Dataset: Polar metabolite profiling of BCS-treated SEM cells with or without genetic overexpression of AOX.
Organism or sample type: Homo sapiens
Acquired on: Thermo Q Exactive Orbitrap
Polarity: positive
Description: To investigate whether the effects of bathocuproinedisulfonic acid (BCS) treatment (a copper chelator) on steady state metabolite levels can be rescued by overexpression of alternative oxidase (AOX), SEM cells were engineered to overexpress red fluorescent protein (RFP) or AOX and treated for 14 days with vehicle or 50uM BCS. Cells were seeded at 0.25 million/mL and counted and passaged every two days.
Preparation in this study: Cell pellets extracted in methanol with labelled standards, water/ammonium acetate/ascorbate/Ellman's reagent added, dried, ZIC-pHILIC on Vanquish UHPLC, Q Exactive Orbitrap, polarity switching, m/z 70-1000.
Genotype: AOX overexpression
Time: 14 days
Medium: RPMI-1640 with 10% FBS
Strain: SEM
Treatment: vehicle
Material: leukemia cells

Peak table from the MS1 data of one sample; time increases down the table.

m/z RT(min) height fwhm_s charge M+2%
314.180 2.52 6.3e4 47 - -
214.107 2.52 5.7e4 12 - -
843.655 2.52 5.4e4 14 - -
206.138 2.55 6.9e4 32 - -
181.026 2.57 4.6e5 12 - -
198.052 2.57 1.3e5 12 - -
172.071 2.57 5.8e4 8 - -
749.576 2.57 4.0e4 11 - -
172.096 2.60 1.9e5 23 - -
124.075 2.60 1.4e5 15 - -
222.052 2.60 9.3e4 14 - -
759.212 2.60 5.2e4 14 - -
948.791 2.60 4.7e4 32 - -
71.085 2.60 4.4e4 11 - -
129.102 2.62 2.1e5 112 - -
169.097 2.62 1.3e5 17 - -
127.086 2.62 5.5e4 9 - -
125.071 2.65 1.4e5 78 - -
210.013 2.65 9.6e4 24 - -
377.164 2.65 8.5e4 138 - -
112.075 2.65 5.8e4 90 - -
924.794 2.65 5.4e4 29 - -
293.174 2.65 4.8e4 78 - -
238.089 2.65 3.8e4 8 - -
208.016 2.67 2.7e5 27 - -
328.010 2.67 5.5e4 41 - -
258.096 2.67 5.5e4 18 - -
125.107 2.67 5.1e4 23 - -
297.241 2.67 4.8e4 24 - -
326.252 2.67 4.1e4 36 - -
144.102 2.70 6.7e4 53 - -
116.107 2.70 5.1e4 56 - -
197.117 2.70 4.1e4 29 - -
253.104 2.72 2.5e5 97 - -
159.149 2.72 5.4e4 48 - -
922.779 2.72 5.3e4 68 1 -
213.112 2.72 4.7e4 23 - -
370.043 2.72 4.6e4 39 - -
227.211 2.72 4.6e4 39 - -
368.423 2.72 4.6e4 8 - -
297.168 2.72 3.9e4 14 - -
89.059 2.75 3.0e5 20 - -
127.050 2.75 2.7e5 12 - -
202.143 2.75 1.2e5 42 - -
187.082 2.75 5.8e4 14 - -
343.293 2.75 5.4e4 38 - -
299.950 2.75 4.6e4 9 - -
221.138 2.75 4.2e4 15 - -
242.062 2.75 3.9e4 9 - -
268.960 2.77 4.8e5 48 - -
332.330 2.77 4.6e5 26 1 -
243.054 2.77 1.8e5 35 - -
290.268 2.77 8.7e4 104 - -
312.114 2.77 8.3e4 103 - -
116.143 2.77 6.5e4 90 - -
89.079 2.77 5.7e4 62 - -
110.060 2.77 5.6e4 14 - -
229.070 2.77 5.3e4 9 - -
291.252 2.77 3.8e4 17 - -
568.988 2.80 1.5e5 23 - -
194.081 2.80 7.6e4 26 - -
123.091 2.80 5.6e4 41 - -
180.102 2.80 5.3e4 12 - -
255.074 2.80 5.3e4 23 - -
115.123 2.80 5.0e4 24 - -
431.382 2.80 4.7e4 26 - -
191.143 2.80 4.3e4 24 - -
165.048 2.82 9.4e4 12 - -
246.133 2.82 5.9e4 38 - -
461.205 2.82 4.3e4 51 - -
130.086 2.85 3.6e5 21 - -
100.075 2.85 3.1e5 51 - -
184.038 2.85 4.9e4 12 - -
213.123 2.85 4.7e4 9 - -
115.050 2.85 4.3e4 27 - -
247.226 2.85 3.7e4 15 - -
131.081 2.87 8.1e4 12 - -
314.341 2.87 4.7e4 18 - -
238.089 2.87 4.0e4 18 - -
157.097 2.87 3.8e4 29 - -
298.095 2.90 3.8e5 15 1 -
432.037 2.90 1.4e5 18 - -
202.107 2.90 5.1e4 45 - -
394.350 2.90 5.1e4 11 - -
283.174 2.90 4.4e4 18 - -
136.100 2.90 4.2e4 11 - -
207.137 2.90 3.6e4 9 - -
296.097 2.92 3.0e5 15 - -
197.044 2.92 1.3e5 18 - -
96.044 2.92 6.5e4 15 - -
514.930 2.92 5.9e4 39 - -
722.504 2.92 5.3e4 17 - -
433.029 2.92 4.6e4 21 - -
384.293 2.92 4.4e4 36 - -
197.153 2.92 4.2e4 24 - -
133.101 2.92 3.9e4 12 - -
157.170 2.95 2.4e5 62 - -
284.933 2.95 1.2e5 48 - -
111.055 2.95 9.1e4 82 - -
224.164 2.95 5.4e4 36 - -
537.019 2.95 5.2e4 27 - -
199.107 2.95 4.9e4 14 - -
243.133 2.95 4.1e4 11 - -
135.117 2.95 3.4e4 11 - -
202.180 2.97 2.6e5 24 - -
208.154 2.97 2.5e5 18 - -
89.071 2.97 5.2e4 9 - -
539.168 2.97 5.0e4 17 - -
344.994 2.97 4.3e4 29 - -
226.107 2.97 3.3e4 15 - -
166.097 3.00 4.2e5 33 - -
102.055 3.00 2.8e5 11 - -
410.040 3.00 1.9e5 54 - -
134.081 3.00 8.5e4 18 - -
144.065 3.00 7.2e4 50 - -
137.071 3.00 6.0e4 42 - -
217.093 3.00 5.1e4 15 - -
157.086 3.00 4.9e4 14 - -
330.007 3.00 4.7e4 33 - -
280.099 3.00 3.8e4 12 - -
155.081 3.02 3.7e5 15 - -
233.914 3.02 9.1e4 15 - -
235.912 3.02 8.4e4 15 - -
103.955 3.02 8.1e4 17 - -
184.096 3.02 4.7e4 23 - -
175.123 3.02 4.1e4 17 - -
199.133 3.02 4.1e4 33 - -
261.120 3.02 3.5e4 21 - -
286.309 3.02 3.5e4 6 - -
180.065 3.05 5.1e4 12 - -
83.060 3.07 5.1e5 15 - -
248.077 3.07 1.8e5 17 - -
355.061 3.07 1.2e5 14 - -
412.036 3.07 7.5e4 53 - -
216.159 3.07 5.3e4 21 - -
285.205 3.07 4.5e4 20 - -
254.107 3.07 4.4e4 11 - -
218.138 3.07 4.0e4 20 - -
173.164 3.07 4.0e4 18 - -
127.086 3.10 1.1e5 15 - -
504.886 3.10 7.8e4 17 - -
152.128 3.10 5.2e4 113 - -
71.085 3.10 3.8e4 11 - -
104.070 3.13 4.9e5 85 - -
203.175 3.13 1.5e5 43 - -
475.072 3.13 1.4e5 17 - -
761.984 3.13 1.1e5 24 - -
90.055 3.13 8.3e4 15 - -
174.204 3.13 6.7e4 79 - -
169.133 3.15 8.5e4 23 - -
212.128 3.15 4.8e4 30 - -
81.044 3.15 4.2e4 24 - -
232.117 3.18 3.8e5 20 1 -
167.092 3.18 2.0e5 15 - -
120.065 3.18 9.9e4 42 - -
693.986 3.18 5.0e4 14 - -
171.120 3.20 1.2e5 33 - -
192.086 3.20 7.2e4 11 - -
218.081 3.20 5.2e4 17 - -
214.143 3.20 4.4e4 35 - -
246.169 3.23 4.2e5 26 1 11
170.092 3.23 1.7e5 15 - -
455.177 3.23 1.5e5 41 - -
135.080 3.23 6.1e4 45 - -
97.076 3.23 5.6e4 35 - -
96.044 3.23 5.4e4 21 - -
214.107 3.23 4.9e4 18 - -
284.294 3.23 4.5e4 16 - -
283.078 3.23 4.4e4 18 - -
948.792 3.23 4.1e4 16 - -
83.085 3.23 3.9e4 29 - -
247.166 3.25 3.0e5 81 1 -
631.024 3.25 6.8e4 17 - -
242.222 3.25 5.8e4 33 - -
142.061 3.25 5.6e4 9 - -
188.091 3.25 5.4e4 28 - -
222.112 3.25 4.7e4 55 - -
188.128 3.28 4.1e5 33 1 -
142.122 3.28 3.4e5 33 - -
472.913 3.28 1.1e5 15 - -
942.811 3.28 8.4e4 21 - -
263.095 3.28 6.6e4 16 - -
215.138 3.28 5.2e4 36 - -
168.102 3.28 4.8e4 16 - -
283.174 3.28 4.1e4 15 - -
356.278 3.28 3.7e4 38 - -
199.096 3.28 3.6e4 18 - -
198.076 3.28 3.6e4 12 - -
124.112 3.30 1.7e5 30 - -
662.017 3.30 1.7e5 25 1 -
250.093 3.30 1.7e5 13 - -
172.116 3.30 1.4e5 99 - -
253.127 3.30 1.1e5 42 - -
399.062 3.30 6.4e4 26 - -
290.122 3.30 6.1e4 19 - -
294.205 3.30 5.6e4 41 - -
172.169 3.30 4.7e4 19 - -
141.066 3.30 4.7e4 24 - -
902.850 3.30 4.3e4 10 - -
911.846 3.33 2.3e5 21 - -
243.111 3.33 1.6e5 13 - -
154.086 3.33 8.4e4 82 - -
270.154 3.33 7.3e4 36 - -
97.651 3.33 7.2e4 18 - -
116.070 3.33 6.2e4 147 - -
200.091 3.33 5.9e4 13 - -
457.302 3.33 5.7e4 18 - -
195.138 3.33 5.1e4 73 - -
311.185 3.33 5.0e4 54 - -
126.055 3.33 4.6e4 13 - -
221.138 3.33 4.5e4 18 - -
912.841 3.35 2.5e5 22 1 18
148.097 3.35 7.6e4 18 - -
187.071 3.35 5.3e4 10 - -
287.221 3.35 4.9e4 44 - -
926.816 3.38 8.8e4 28 - -
164.067 3.38 6.5e4 65 - -
240.152 3.38 6.1e4 24 - -
353.115 3.38 5.1e4 16 - -
227.127 3.38 4.5e4 45 - -
627.924 3.38 4.5e4 7 - -
532.014 3.40 2.9e5 24 - -
894.844 3.40 2.9e5 19 - -
599.055 3.40 2.8e5 25 1 -
190.107 3.40 1.5e5 103 - -
896.842 3.40 1.2e5 19 - -
239.175 3.40 1.1e5 16 - -
240.086 3.40 9.2e4 15 - -
281.139 3.40 5.6e4 71 - -
343.294 3.40 5.1e4 51 - -
254.107 3.40 4.1e4 16 - -
523.954 3.42 2.5e5 28 - -
484.899 3.42 2.0e5 28 - -
147.076 3.42 1.3e5 16 - -
900.852 3.42 1.3e5 18 - -
203.062 3.42 6.6e4 68 - -
184.038 3.42 6.1e4 12 - -
124.075 3.42 6.0e4 13 - -
328.010 3.42 5.7e4 15 - -
158.093 3.42 5.7e4 22 - -
270.115 3.42 5.6e4 49 - -
308.278 3.42 4.6e4 7 - -
241.059 3.45 4.1e5 40 1 -
613.991 3.45 1.5e5 18 - -
270.102 3.45 1.1e5 25 - -
272.060 3.45 8.8e4 10 - -
502.242 3.45 7.8e4 85 - -
448.231 3.45 6.9e4 78 - -
294.053 3.45 5.9e4 28 - -
165.091 3.45 5.6e4 43 - -
137.071 3.45 5.5e4 18 - -
283.189 3.45 5.4e4 62 - -
927.816 3.45 4.7e4 19 - -
71.085 3.45 4.5e4 12 - -
270.315 3.47 4.8e5 37 - -
393.063 3.47 1.1e5 15 - -
383.215 3.47 8.5e4 96 - -
327.046 3.47 8.3e4 13 - -
271.044 3.47 7.5e4 21 - -
79.021 3.47 7.4e4 141 - -
219.056 3.47 7.2e4 97 - -
98.984 3.47 6.9e4 85 - -
533.442 3.47 6.9e4 72 - -
525.951 3.47 5.6e4 19 - -
722.503 3.47 5.3e4 25 - -
528.909 3.47 5.1e4 19 - -
173.164 3.47 4.3e4 7 - -
115.123 3.47 4.1e4 6 - -
136.061 3.50 2.9e5 18 - -
483.906 3.50 2.3e5 28 - -
347.143 3.50 2.2e5 18 - -
167.081 3.50 1.7e5 18 - -
269.210 3.50 1.3e5 82 - -
97.652 3.50 1.3e5 15 - -
450.918 3.50 1.1e5 15 - -
190.049 3.50 1.1e5 166 - -
895.846 3.50 1.0e5 21 - -
164.143 3.50 8.0e4 85 - -
344.205 3.50 7.4e4 97 - -
125.107 3.50 7.3e4 43 - -
97.101 3.50 6.9e4 10 - -
126.091 3.50 6.8e4 29 - -
85.028 3.50 6.5e4 15 - -
438.376 3.50 5.6e4 101 - -
123.091 3.50 5.6e4 21 - -
139.086 3.50 4.1e4 7 - -
97.763 3.50 3.9e4 6 - -
179.063 3.50 3.8e4 10 - -
101.071 3.52 3.5e5 13 - -
905.888 3.52 2.3e5 24 1 37
100.039 3.52 1.1e5 13 - -
422.975 3.52 8.3e4 35 - -
681.475 3.52 8.0e4 94 - -
548.009 3.52 7.0e4 25 - -
87.044 3.52 6.8e4 35 - -
134.081 3.52 6.5e4 13 - -
157.072 3.52 6.5e4 10 - -
267.195 3.52 5.4e4 73 - -
156.065 3.52 5.4e4 33 - -
615.987 3.52 5.2e4 24 - -
213.148 3.52 5.1e4 18 - -
506.254 3.52 5.0e4 48 - -
201.087 3.52 4.7e4 10 - -
174.148 3.52 4.3e4 24 - -
139.050 3.55 2.1e5 28 - -
121.039 3.55 1.5e5 26 - -
315.087 3.55 1.2e5 18 - -
271.318 3.55 1.2e5 32 - -
469.905 3.55 1.1e5 27 - -
533.017 3.55 7.7e4 22 - -
127.043 3.55 6.1e4 12 - -
481.940 3.55 5.6e4 37 - -
524.957 3.55 4.9e4 19 - -
832.234 3.55 4.8e4 7 - -
213.112 3.55 4.7e4 16 - -
255.074 3.55 4.6e4 13 - -
470.898 3.55 4.5e4 19 - -
609.912 3.55 4.3e4 10 - -
403.303 3.57 7.4e4 141 - -
283.078 3.57 6.3e4 70 - -
207.017 3.57 5.8e4 82 - -
219.174 3.57 5.2e4 58 - -
459.991 3.57 5.2e4 16 - -
432.277 3.57 4.9e4 16 - -
444.378 3.60 1.5e5 105 - -
721.500 3.60 1.2e5 106 - -
461.357 3.60 1.1e5 85 - -
134.060 3.60 8.7e4 13 - -
450.971 3.60 8.7e4 57 - -
450.965 3.60 8.3e4 31 - -
233.174 3.60 6.9e4 114 - -
87.623 3.60 6.9e4 16 - -
272.137 3.60 6.5e4 66 - -
344.226 3.60 6.3e4 83 - -
294.205 3.60 5.3e4 15 - -
297.241 3.60 5.2e4 81 - -
211.132 3.60 4.9e4 32 - -
87.104 3.60 4.8e4 15 - -
159.157 3.60 4.5e4 15 - -
152.070 3.62 4.5e5 13 - -
487.003 3.62 2.3e5 28 - -
194.084 3.62 9.8e4 31 - -
648.457 3.62 6.7e4 136 - -
311.184 3.62 6.2e4 10 - -
457.301 3.62 5.5e4 24 - -
744.549 3.62 5.3e4 28 - -
400.253 3.62 5.2e4 108 - -
214.071 3.62 5.2e4 12 - -
139.988 3.62 4.8e4 38 - -
205.190 3.62 4.8e4 10 - -
244.154 3.62 4.8e4 12 - -
216.122 3.62 4.7e4 60 - -
326.252 3.62 4.7e4 94 - -
421.321 3.62 4.7e4 45 - -
124.075 3.62 4.2e4 9 - -
193.001 3.65 6.5e4 88 - -
143.154 3.65 4.9e4 9 - -
113.071 3.67 3.4e5 16 - -
381.019 3.67 2.2e5 28 1 -
146.117 3.67 1.7e5 18 - -
131.034 3.67 9.8e4 13 - -
182.065 3.67 9.4e4 7 - -
242.284 3.67 9.0e4 34 - -
446.230 3.67 7.4e4 26 - -
276.195 3.67 6.5e4 93 - -
164.055 3.67 6.5e4 7 - -
175.144 3.67 5.9e4 32 - -
253.179 3.67 5.6e4 89 - -
384.293 3.67 5.3e4 22 - -
144.102 3.67 4.5e4 19 - -
71.085 3.67 4.2e4 12 - -
213.098 3.69 3.2e5 78 - -
168.065 3.69 3.0e5 16 - -
445.934 3.69 2.0e5 69 - -
150.055 3.69 1.6e5 15 - -
377.143 3.69 1.2e5 16 - -
235.007 3.69 1.0e5 7 - -
385.047 3.69 8.6e4 25 - -
145.072 3.69 4.9e4 10 - -
277.200 3.69 4.7e4 10 - -
227.102 3.69 4.2e4 19 - -
685.196 3.69 4.1e4 9 - -
233.157 3.72 3.7e5 22 - -
474.007 3.72 3.4e5 67 1 17
214.090 3.72 2.1e5 65 - -
118.122 3.72 7.5e4 123 - -
230.247 3.72 5.2e4 21 - -
227.211 3.72 4.8e4 10 - -
89.079 3.72 4.6e4 16 - -
252.188 3.72 3.9e4 15 - -
446.946 3.74 9.7e4 41 - -
328.010 3.74 5.5e4 50 - -
356.278 3.74 4.2e4 23 - -
650.640 3.74 3.7e4 12 - -
412.934 3.77 1.6e5 63 - -
226.074 3.77 1.0e5 32 - -
180.101 3.77 4.8e4 12 - -
272.112 3.77 4.3e4 16 - -
127.111 3.77 3.7e4 9 - -
111.493 3.79 1.4e5 70 - -
